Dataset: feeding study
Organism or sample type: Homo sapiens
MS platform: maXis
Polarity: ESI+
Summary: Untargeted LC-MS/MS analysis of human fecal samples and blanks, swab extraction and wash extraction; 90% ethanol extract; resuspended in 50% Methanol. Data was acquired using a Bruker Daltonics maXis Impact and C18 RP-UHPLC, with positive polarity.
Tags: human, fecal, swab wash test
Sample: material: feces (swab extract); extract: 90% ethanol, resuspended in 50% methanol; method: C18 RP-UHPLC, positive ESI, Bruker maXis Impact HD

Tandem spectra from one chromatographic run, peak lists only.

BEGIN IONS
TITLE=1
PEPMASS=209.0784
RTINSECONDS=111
92.0494 4
116.0495 17
134.0602 20
144.0449 30
145.0478 5
148.0396 8
162.0554 100
163.0596 14
END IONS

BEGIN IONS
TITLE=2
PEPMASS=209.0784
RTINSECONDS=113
116.0489 17
134.0609 11
144.0442 27
145.0461 5
148.0401 9
162.0552 100
163.0579 14
END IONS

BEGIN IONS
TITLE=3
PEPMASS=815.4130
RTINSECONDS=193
171.1109 10
199.1088 14
217.1185 100
218.1206 9
231.1003 12
254.1488 17
272.1610 10
315.1347 8
328.1526 15
383.1939 11
397.2043 11
401.2027 8
415.2182 72
416.2237 10
429.2010 8
599.3087 17
600.3055 10
815.4130 50
END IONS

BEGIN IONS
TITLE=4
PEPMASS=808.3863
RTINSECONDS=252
169.0970 79
229.1559 16
235.1104 16
240.1723 16
263.0986 19
268.1646 67
279.1335 90
280.1369 15
303.1696 19
357.1764 19
360.1541 43
361.1581 17
383.1969 21
431.1917 100
432.2014 25
502.2630 32
530.2590 65
531.2618 28
END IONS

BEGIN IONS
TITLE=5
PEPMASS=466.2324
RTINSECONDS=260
110.0714 6
156.0753 4
285.1604 16
343.1645 17
344.1723 100
345.1754 16
420.2845 4
END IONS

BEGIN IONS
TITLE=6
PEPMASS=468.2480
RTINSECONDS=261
110.0719 7
156.0762 7
285.1593 20
286.1618 4
343.1644 20
344.1724 100
345.1753 23
420.2830 5
466.2898 11
468.2491 8
END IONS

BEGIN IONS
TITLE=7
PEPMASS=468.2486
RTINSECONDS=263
285.1593 19
286.1631 4
343.1648 18
344.1722 100
345.1757 25
468.2479 9
END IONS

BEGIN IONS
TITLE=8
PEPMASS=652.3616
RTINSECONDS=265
70.0658 52
86.0970 70
89.0588 57
120.0802 100
129.1012 77
133.0876 62
136.0748 55
157.0977 52
159.0890 58
177.0547 55
180.1017 95
187.1433 46
209.0782 85
229.1574 60
343.1678 64
365.1550 47
437.2374 54
481.2669 51
END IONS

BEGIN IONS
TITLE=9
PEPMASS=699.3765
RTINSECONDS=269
120.0799 4
133.0867 9
136.0789 5
177.1107 6
180.1036 7
201.1230 7
209.0811 5
215.1362 6
229.1562 8
323.1416 5
329.1512 5
367.1738 4
381.1937 4
481.2614 5
696.3663 14
696.8593 6
697.3613 8
699.3754 100
END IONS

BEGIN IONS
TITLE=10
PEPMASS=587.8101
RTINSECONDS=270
70.0660 8
84.0818 7
86.0956 9
104.0529 8
110.0715 11
129.1021 19
180.1002 10
181.0843 7
201.1225 22
215.1389 100
216.1418 15
217.1329 17
226.1162 7
229.1156 10
244.1304 8
245.1276 20
267.1216 8
358.2131 18
END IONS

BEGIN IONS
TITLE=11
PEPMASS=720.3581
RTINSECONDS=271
180.1024 5
213.1237 8
472.2064 100
473.2094 30
474.2139 5
595.2728 11
596.2805 4
597.2889 4
718.3807 6
720.3570 45
END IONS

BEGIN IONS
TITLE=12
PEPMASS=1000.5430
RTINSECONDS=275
129.1012 4
167.0686 3
169.0971 4
173.1277 4
177.0508 4
383.1918 4
383.2622 3
441.2292 3
468.3077 4
523.2516 3
533.2703 4
589.2975 8
591.3173 7
593.3194 4
630.2947 4
635.2993 4
998.5134 9
1000.5405 100
END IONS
